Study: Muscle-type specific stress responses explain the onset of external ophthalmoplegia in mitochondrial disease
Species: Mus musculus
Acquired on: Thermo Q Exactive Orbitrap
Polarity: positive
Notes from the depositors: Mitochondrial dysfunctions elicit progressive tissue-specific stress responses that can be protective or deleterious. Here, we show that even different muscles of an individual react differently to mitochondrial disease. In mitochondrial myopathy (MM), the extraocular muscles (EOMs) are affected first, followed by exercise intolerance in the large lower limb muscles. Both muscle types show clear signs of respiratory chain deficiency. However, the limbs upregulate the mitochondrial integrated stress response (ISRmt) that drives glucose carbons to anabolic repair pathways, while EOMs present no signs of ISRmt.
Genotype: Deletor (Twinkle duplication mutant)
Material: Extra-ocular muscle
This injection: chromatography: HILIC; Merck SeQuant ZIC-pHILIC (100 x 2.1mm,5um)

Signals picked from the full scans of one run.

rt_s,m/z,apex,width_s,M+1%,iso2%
747,217.950,1.3e5,20,-,-
748,59.061,1.9e6,6,-,-
748,146.980,1.5e5,155,-,-
748,426.829,1.3e5,13,-,-
748,338.902,1.2e5,11,-,-
748,471.059,1.1e5,12,-,-
748,335.011,1.0e5,12,-,-
749,240.925,1.1e6,18,-,-
749,427.095,6.6e5,12,11,-
749,449.077,3.2e5,11,-,-
749,549.140,2.8e5,15,22,-
749,611.140,1.5e5,18,-,-
749,589.043,1.5e5,11,-,-
749,584.088,1.4e5,12,-,-
749,505.176,1.4e5,16,-,-
750,74.071,1.2e6,32,-,-
752,59.061,2.0e6,15,-,-
752,382.865,4.8e5,18,-,-
752,58.065,3.6e5,18,-,-
752,404.847,2.2e5,14,-,-
752,220.925,1.1e5,20,-,-
753,262.907,1.8e6,20,-,-
753,226.930,2.0e5,32,-,-
753,124.937,1.7e5,32,-,-
753,405.009,9.4e4,12,-,-
753,156.072,9.4e4,5,-,-
754,183.975,1.4e6,23,-,-
754,284.889,1.2e6,18,-,-
754,306.871,8.8e5,15,-,-
754,332.894,3.5e5,34,-,-
754,244.896,2.8e5,19,-,-
754,291.130,1.5e5,9,-,-
754,288.860,1.4e5,20,-,-
754,144.952,1.2e5,22,-,-
754,118.082,1.1e5,9,-,-
754,390.852,1.0e5,15,-,-
755,310.913,3.9e5,32,-,-
755,174.149,3.4e5,18,-,-
755,328.853,2.4e5,15,-,-
755,346.889,2.0e5,19,-,-
755,346.863,1.5e5,15,-,-
755,266.878,1.4e5,15,-,-
755,368.871,1.3e5,12,-,-
755,325.915,1.0e5,15,-,-
755,239.932,1.0e5,19,-,-
756,266.897,1.1e6,39,-,-
756,139.123,4.5e5,130,-,-
756,200.041,2.8e5,52,-,-
756,128.948,2.5e5,9,-,-
756,205.957,2.1e5,18,-,-
756,252.993,1.9e5,13,-,-
756,274.975,1.3e5,13,-,-
756,273.167,1.2e5,43,-,-
756,452.853,1.0e5,12,-,-
757,270.894,4.8e5,34,-,-
757,245.949,2.6e5,33,-,-
757,388.957,1.4e5,16,-,-
757,394.895,1.4e5,21,-,-
757,310.887,1.3e5,38,-,-
757,166.934,1.0e5,27,-,-
759,323.011,1.1e6,12,9,-
760,438.859,1.5e5,36,-,-
760,506.006,1.0e5,9,-,-
761,248.912,7.7e5,32,-,-
761,309.017,5.6e5,13,9,-
761,152.057,3.0e5,13,-,-
761,344.993,2.0e5,9,-,-
761,198.097,1.7e5,12,-,-
761,500.859,1.6e5,33,-,-
761,562.859,1.1e5,36,-,-
761,371.017,1.1e5,15,-,-
762,364.065,2.0e6,13,12,-
762,244.079,1.7e6,14,8,-
762,386.047,1.4e6,11,12,-
762,408.029,6.0e5,12,17,-
762,140.068,3.4e5,22,-,-
762,430.011,2.8e5,9,-,-
762,236.073,2.3e5,34,-,-
762,383.116,2.3e5,11,-,-
762,225.035,1.9e5,13,-,-
762,218.125,1.1e5,8,-,-
762,451.992,1.0e5,13,-,-
763,132.077,1.9e6,13,-,-
763,104.071,1.6e6,7,-,-
763,216.067,2.3e5,45,-,-
763,277.103,2.1e5,11,-,-
763,622.964,1.3e5,12,-,-
764,83.060,2.2e6,26,-,-
764,485.064,5.1e5,9,-,-
764,98.984,2.4e5,7,-,-
764,73.065,1.3e5,33,-,-
764,478.877,9.5e4,21,-,-
764,569.046,9.2e4,9,-,-
766,106.972,2.1e6,7,-,-
766,402.978,6.9e5,11,11,-
766,508.942,3.2e5,8,-,-
766,324.045,1.7e5,12,-,-
766,447.038,1.5e5,15,-,-
766,136.048,1.2e5,27,-,-
767,243.026,2.0e6,12,7,-
767,225.016,1.9e6,9,5,-
767,349.062,1.9e6,11,11,-
767,148.060,1.8e6,9,7,-
767,178.059,1.3e6,27,7,-
767,371.044,9.6e5,11,15,-
767,424.959,9.3e5,11,-,-
767,127.039,8.9e5,11,-,-
767,228.922,7.0e5,12,-,-
767,346.027,6.0e5,12,-,-
767,350.156,4.3e5,9,-,-
767,288.944,3.9e5,11,-,-
767,130.050,3.8e5,13,-,-
767,565.030,3.1e5,8,-,-
767,521.066,3.0e5,7,-,-
767,543.049,2.9e5,9,-,-
767,266.962,2.8e5,13,-,-
767,556.948,2.4e5,9,-,-
767,284.053,2.1e5,8,-,-
767,258.933,1.8e5,12,-,-
767,587.108,1.5e5,6,-,-
767,310.925,1.4e5,12,-,-
767,236.951,1.4e5,19,-,-
767,330.954,1.3e5,11,-,-
767,184.181,1.2e5,83,-,-
767,128.992,1.0e5,9,-,-
767,477.008,9.9e4,12,-,-
768,206.941,1.4e6,13,-,-
768,472.965,7.9e5,12,13,-
768,388.983,6.7e5,9,10,-
768,348.965,6.5e5,12,-,-
768,410.965,4.6e5,13,-,-
768,207.005,4.5e5,11,-,-
768,128.948,4.4e5,11,-,-
768,494.947,4.3e5,13,-,-
768,432.947,3.1e5,11,-,-
768,287.087,2.9e5,9,-,-
768,446.941,2.5e5,12,-,-
768,587.012,2.4e5,8,-,-
768,370.946,2.1e5,9,-,-
768,415.008,1.9e5,9,-,-
768,469.021,1.6e5,11,-,-
768,118.082,1.4e5,26,-,-
768,140.011,1.3e5,14,-,-
768,246.998,1.1e5,13,-,-
768,667.227,9.8e4,12,-,-
769,59.061,1.6e6,5,-,-
769,689.210,5.8e5,18,28,-
769,684.255,5.6e5,19,27,-
769,393.026,4.9e5,11,-,-
769,263.087,3.6e5,11,-,-
769,98.984,3.2e5,6,-,-
769,354.876,2.1e5,32,-,-
769,578.930,2.0e5,11,-,-
769,640.929,1.4e5,15,-,-
769,246.933,1.2e5,14,-,-
769,455.026,1.1e5,8,-,-
769,157.083,9.3e4,56,-,-
770,58.065,2.6e5,28,-,-
770,176.165,2.3e5,26,-,-
770,205.118,2.2e5,12,-,-
770,773.191,1.4e5,15,-,-
770,190.954,1.3e5,23,-,-
770,308.886,1.0e5,36,-,-
770,276.915,9.9e4,29,-,-
770,286.990,9.9e4,12,-,-
772,105.042,1.0e6,58,-,-
772,104.008,3.2e5,49,-,-
772,62.983,2.6e5,6,-,-
772,679.104,1.5e5,12,-,-
772,236.922,1.3e5,28,-,-
772,170.950,1.2e5,30,-,-
772,173.078,1.1e5,32,-,-
772,249.082,9.8e4,12,-,-
772,265.008,9.5e4,16,-,-
773,212.936,1.4e6,34,-,-
773,307.083,4.9e5,12,21,-
773,464.883,4.8e5,20,-,-
773,147.998,3.9e5,47,-,-
773,332.868,3.6e5,33,-,-
773,635.141,3.4e5,13,31,-
773,128.957,3.2e5,39,-,-
773,416.877,2.0e5,33,-,-
773,227.100,1.3e5,11,-,-
773,128.915,1.2e5,21,-,-
773,128.963,1.1e5,11,-,-
773,118.091,1.1e5,9,-,-
773,169.980,9.9e4,29,-,-
773,328.151,9.5e4,33,-,-
774,613.159,9.1e5,12,22,8
774,657.122,2.5e5,13,19,-
774,424.864,2.4e5,25,-,-
774,128.992,1.1e5,16,-,-
774,667.082,1.0e5,7,-,-
775,59.061,1.9e6,8,-,-
775,548.865,3.1e5,28,-,-
775,460.840,1.1e5,22,-,-
776,252.928,1.3e6,30,-,-
776,150.091,1.1e6,20,-,-
776,402.882,6.5e5,25,-,-
776,65.019,3.0e5,48,-,-
